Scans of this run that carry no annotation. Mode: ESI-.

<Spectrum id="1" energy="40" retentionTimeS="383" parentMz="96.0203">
<masses>96.020 78.959 69.971 69.010</masses>
<heights>100 17 2 2</heights>
</Spectrum>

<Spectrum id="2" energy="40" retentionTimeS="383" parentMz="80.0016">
<masses>80.002 51.807 76.622</masses>
<heights>100 12 10</heights>
</Spectrum>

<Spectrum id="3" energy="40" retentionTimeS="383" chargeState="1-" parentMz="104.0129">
<masses>104.013 64.327 53.366 58.003 53.375</masses>
<heights>100 6 5 5 5</heights>
</Spectrum>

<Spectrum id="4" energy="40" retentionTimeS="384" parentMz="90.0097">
<masses>90.010 51.678 78.179 57.471 54.285 60.424</masses>
<heights>100 5 5 5 5 5</heights>
</Spectrum>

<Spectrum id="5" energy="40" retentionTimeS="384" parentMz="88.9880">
<masses>88.988 60.993 54.031</masses>
<heights>100 93 6</heights>
</Spectrum>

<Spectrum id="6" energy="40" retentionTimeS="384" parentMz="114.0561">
<masses>114.056 71.014</masses>
<heights>100 4</heights>
</Spectrum>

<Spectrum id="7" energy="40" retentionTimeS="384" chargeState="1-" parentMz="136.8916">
<masses>136.892 78.959 93.034 65.998 66.010 99.926 112.121</masses>
<heights>100 4 3 3 3 3 2</heights>
</Spectrum>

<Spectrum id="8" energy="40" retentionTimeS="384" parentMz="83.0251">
<masses>83.025 70.928 56.971</masses>
<heights>100 6 5</heights>
</Spectrum>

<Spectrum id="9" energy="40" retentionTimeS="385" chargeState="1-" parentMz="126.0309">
<masses>126.031 67.781 81.837 77.838</masses>
<heights>100 25 23 22</heights>
</Spectrum>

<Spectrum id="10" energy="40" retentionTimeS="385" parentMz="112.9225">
<masses>68.996 112.923</masses>
<heights>100 11</heights>
</Spectrum>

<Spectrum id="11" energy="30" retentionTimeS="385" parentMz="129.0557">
<masses>85.030 129.056</masses>
<heights>100 8</heights>
</Spectrum>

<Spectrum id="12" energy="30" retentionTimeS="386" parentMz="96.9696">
<masses>78.959 96.970</masses>
<heights>100 70</heights>
</Spectrum>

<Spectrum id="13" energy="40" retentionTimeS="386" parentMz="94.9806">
<masses>76.970 94.981 68.014</masses>
<heights>100 83 7</heights>
</Spectrum>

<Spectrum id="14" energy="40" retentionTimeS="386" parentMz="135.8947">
<masses>135.895 93.021 66.010 65.015 74.007 109.016 68.020</masses>
<heights>100 25 8 7 7 6 5</heights>
</Spectrum>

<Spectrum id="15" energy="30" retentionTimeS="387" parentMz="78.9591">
<masses>78.959 78.919 79.018</masses>
<heights>100 7 1</heights>
</Spectrum>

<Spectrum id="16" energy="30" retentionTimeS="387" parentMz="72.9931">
<masses>73.030 72.993</masses>
<heights>100 38</heights>
</Spectrum>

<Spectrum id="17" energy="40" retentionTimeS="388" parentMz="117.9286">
<masses>117.929 74.025 90.010 100.926 66.010</masses>
<heights>100 25 24 22 5</heights>
</Spectrum>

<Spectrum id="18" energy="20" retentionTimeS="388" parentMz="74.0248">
<masses>74.025 52.116 54.198 53.387</masses>
<heights>100 2 2 2</heights>
</Spectrum>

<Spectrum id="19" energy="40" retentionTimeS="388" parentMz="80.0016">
<masses>80.002 60.431 53.194</masses>
<heights>100 4 3</heights>
</Spectrum>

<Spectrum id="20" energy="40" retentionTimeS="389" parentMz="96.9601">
<masses>78.959 96.960</masses>
<heights>100 16</heights>
</Spectrum>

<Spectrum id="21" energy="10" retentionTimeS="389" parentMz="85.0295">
<masses>84.991 85.004 85.029</masses>
<heights>100 87 44</heights>
</Spectrum>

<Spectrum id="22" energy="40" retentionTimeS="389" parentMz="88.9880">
<masses>60.993 88.988 51.037</masses>
<heights>100 89 11</heights>
</Spectrum>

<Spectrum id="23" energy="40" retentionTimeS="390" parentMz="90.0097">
<masses>90.010 69.825 60.205</masses>
<heights>100 6 6</heights>
</Spectrum>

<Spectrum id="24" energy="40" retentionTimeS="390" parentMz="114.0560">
<masses>114.056 71.014 76.901 111.820 50.649</masses>
<heights>100 2 2 2 2</heights>
</Spectrum>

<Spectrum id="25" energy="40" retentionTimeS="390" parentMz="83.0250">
<masses>83.025 77.057 59.919</masses>
<heights>100 5 4</heights>
</Spectrum>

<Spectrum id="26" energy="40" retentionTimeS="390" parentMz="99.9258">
<masses>99.926 95.090</masses>
<heights>100 5</heights>
</Spectrum>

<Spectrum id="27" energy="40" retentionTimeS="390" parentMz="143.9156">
<masses>99.926 61.988 143.916 117.021 120.938 89.015 79.079 107.857</masses>
<heights>100 38 14 9 5 5 4 4</heights>
</Spectrum>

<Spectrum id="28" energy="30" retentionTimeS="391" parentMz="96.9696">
<masses>78.959 96.970</masses>
<heights>100 61</heights>
</Spectrum>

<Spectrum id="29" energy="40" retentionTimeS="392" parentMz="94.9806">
<masses>76.970 94.981 68.014 86.939</masses>
<heights>100 67 10 8</heights>
</Spectrum>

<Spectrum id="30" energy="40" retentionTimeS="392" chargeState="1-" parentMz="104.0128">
<masses>104.013 74.025 62.974 94.759</masses>
<heights>100 12 8 6</heights>
</Spectrum>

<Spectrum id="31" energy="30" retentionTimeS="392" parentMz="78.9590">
<masses>78.959 78.919</masses>
<heights>100 1</heights>
</Spectrum>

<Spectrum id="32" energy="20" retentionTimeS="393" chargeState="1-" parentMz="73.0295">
<masses>70.014 50.700</masses>
<heights>100 91</heights>
</Spectrum>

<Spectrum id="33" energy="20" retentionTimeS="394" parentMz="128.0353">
<masses>128.036 85.030</masses>
<heights>100 10</heights>
</Spectrum>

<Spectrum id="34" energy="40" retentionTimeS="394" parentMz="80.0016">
<masses>80.002 55.788</masses>
<heights>100 3</heights>
</Spectrum>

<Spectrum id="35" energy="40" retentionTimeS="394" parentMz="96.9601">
<masses>78.959 96.960</masses>
<heights>100 29</heights>
</Spectrum>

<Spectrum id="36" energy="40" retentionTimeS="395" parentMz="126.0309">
<masses>126.030 55.030 62.985</masses>
<heights>100 29 21</heights>
</Spectrum>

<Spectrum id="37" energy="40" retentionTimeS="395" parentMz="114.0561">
<masses>114.056 87.418 87.580</masses>
<heights>100 2 2</heights>
</Spectrum>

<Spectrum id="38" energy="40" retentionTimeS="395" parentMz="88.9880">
<masses>60.993 88.988</masses>
<heights>100 96</heights>
</Spectrum>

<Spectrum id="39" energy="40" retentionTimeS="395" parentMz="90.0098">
<masses>90.010 52.383</masses>
<heights>100 5</heights>
</Spectrum>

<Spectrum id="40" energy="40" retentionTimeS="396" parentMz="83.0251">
<masses>83.025 55.280</masses>
<heights>100 7</heights>
</Spectrum>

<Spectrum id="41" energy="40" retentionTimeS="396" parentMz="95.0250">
<masses>95.025 76.970 69.903</masses>
<heights>100 59 5</heights>
</Spectrum>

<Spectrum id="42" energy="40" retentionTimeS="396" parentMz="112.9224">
<masses>68.996 112.923 85.030 67.019 69.035</masses>
<heights>100 18 5 5 5</heights>
</Spectrum>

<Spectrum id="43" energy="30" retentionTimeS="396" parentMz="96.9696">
<masses>78.959 96.970</masses>
<heights>100 65</heights>
</Spectrum>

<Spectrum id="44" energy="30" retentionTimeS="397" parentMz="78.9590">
<masses>78.959 79.018 78.919</masses>
<heights>100 1 1</heights>
</Spectrum>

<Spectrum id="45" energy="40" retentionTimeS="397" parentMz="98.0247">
<masses>98.025 59.182 56.740 84.682</masses>
<heights>100 4 4 3</heights>
</Spectrum>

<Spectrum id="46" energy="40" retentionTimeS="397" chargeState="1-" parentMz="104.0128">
<masses>104.013 63.513 55.715 66.174</masses>
<heights>100 6 6 6</heights>
</Spectrum>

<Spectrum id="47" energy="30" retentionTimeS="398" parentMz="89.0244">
<masses>89.024 60.993</masses>
<heights>100 11</heights>
</Spectrum>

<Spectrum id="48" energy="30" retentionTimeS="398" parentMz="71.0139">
<masses>71.014 62.417</masses>
<heights>100 13</heights>
</Spectrum>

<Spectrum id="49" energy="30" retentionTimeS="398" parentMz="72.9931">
<masses>72.993 52.937</masses>
<heights>100 12</heights>
</Spectrum>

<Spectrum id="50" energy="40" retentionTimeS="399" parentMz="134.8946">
<masses>134.895 66.010 108.032 93.021 117.008 92.025 108.040 99.925 90.117 69.961</masses>
<heights>100 55 29 22 7 5 5 5 3 3</heights>
</Spectrum>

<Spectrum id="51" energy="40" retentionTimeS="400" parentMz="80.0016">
<masses>80.002 79.957</masses>
<heights>100 5</heights>
</Spectrum>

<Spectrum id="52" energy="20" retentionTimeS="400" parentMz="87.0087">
<masses>87.009 87.045 86.883</masses>
<heights>100 9 3</heights>
</Spectrum>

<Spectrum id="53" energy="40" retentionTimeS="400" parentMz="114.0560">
<masses>114.056 86.025 96.972</masses>
<heights>100 2 2</heights>
</Spectrum>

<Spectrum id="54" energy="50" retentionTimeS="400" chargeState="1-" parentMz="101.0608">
<masses>101.061 57.035</masses>
<heights>100 20</heights>
</Spectrum>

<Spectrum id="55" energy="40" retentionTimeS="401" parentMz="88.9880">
<masses>88.988 60.993 65.326 79.669</masses>
<heights>100 85 29 29</heights>
</Spectrum>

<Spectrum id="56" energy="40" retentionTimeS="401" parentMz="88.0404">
<masses>88.040 54.356</masses>
<heights>100 2</heights>
</Spectrum>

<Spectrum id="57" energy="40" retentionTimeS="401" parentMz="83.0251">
<masses>83.025 68.002 52.567 51.840</masses>
<heights>100 7 5 5</heights>
</Spectrum>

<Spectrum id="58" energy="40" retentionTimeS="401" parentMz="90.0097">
<masses>90.010 59.114 79.118 76.810</masses>
<heights>100 6 6 5</heights>
</Spectrum>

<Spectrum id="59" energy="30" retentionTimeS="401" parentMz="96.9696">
<masses>78.959 96.970</masses>
<heights>100 62</heights>
</Spectrum>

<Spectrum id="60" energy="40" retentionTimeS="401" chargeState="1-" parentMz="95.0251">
<masses>95.025 76.970 68.085</masses>
<heights>100 83 6</heights>
</Spectrum>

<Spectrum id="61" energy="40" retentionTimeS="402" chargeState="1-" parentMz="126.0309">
<masses>126.031 125.900</masses>
<heights>100 70</heights>
</Spectrum>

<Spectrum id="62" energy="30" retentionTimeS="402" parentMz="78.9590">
<masses>78.959 78.919</masses>
<heights>100 2</heights>
</Spectrum>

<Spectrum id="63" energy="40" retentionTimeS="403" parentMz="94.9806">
<masses>76.970 94.981 68.014 54.964</masses>
<heights>100 73 10 6</heights>
</Spectrum>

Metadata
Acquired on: Thermo Orbitrap Exploris 120
Run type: pooled QC
Run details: chromatography: HILIC; Atlantis Premier BEH Z-HILIC Column (2.1 × 100 mm, 1.7 μm); material: Tumor cells
Dataset: Metabolic Flux Analysis of Glycolysis and the Pentose Phosphate Pathway Using U-¹³C-Glucose Stable Isotope Tracing in Wild-type and sgTIGAR HT-29 Cl.16E Cells
